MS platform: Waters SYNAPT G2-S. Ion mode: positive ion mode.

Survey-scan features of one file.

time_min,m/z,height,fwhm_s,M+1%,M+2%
1.80,357.213,1.1e3,12,-,-
1.80,129.102,7.4e2,20,-,-
1.95,259.078,1.0e3,29,-,-
2.01,214.107,9.9e2,33,-,-
2.01,190.087,8.9e2,21,-,-
2.21,153.091,1.1e3,26,-,-
2.49,109.101,5.8e2,86,-,-
2.55,177.092,8.8e2,29,-,-
2.55,453.174,8.3e2,24,-,-
2.64,465.170,9.5e2,49,-,-
2.69,189.127,1.1e3,45,-,-
2.69,161.132,1.0e3,57,-,-
2.83,171.149,8.5e2,81,-,-
2.83,181.123,8.1e2,37,-,-
2.92,374.253,9.4e2,44,-,-
2.97,219.174,6.1e2,54,-,-
2.97,185.117,6.0e2,42,-,-
2.97,143.085,5.3e2,42,-,-
2.97,229.085,4.5e2,40,-,-
3.03,173.078,1.1e3,102,-,-
3.03,479.118,1.0e3,20,-,-
3.03,307.150,9.6e2,37,-,-
3.03,159.117,8.9e2,74,-,-
3.03,325.162,8.0e2,29,-,-
3.03,201.164,6.7e2,45,-,-
3.03,136.048,6.2e2,20,-,-
3.03,122.027,5.6e2,37,-,-
3.11,297.166,8.1e2,24,-,-
3.11,140.068,7.4e2,53,-,-
3.11,231.098,4.4e2,29,-,-
3.11,353.154,4.2e2,62,-,-
3.11,221.152,4.0e2,89,-,-
3.17,173.096,1.0e3,37,-,-
3.17,173.132,1.0e3,66,-,-
3.17,249.109,9.4e2,29,-,-
3.17,288.126,6.9e2,33,-,-
3.17,157.101,6.4e2,52,-,-
3.17,203.143,6.4e2,29,-,-
3.17,217.104,6.3e2,70,-,-
3.17,159.082,6.2e2,45,-,-
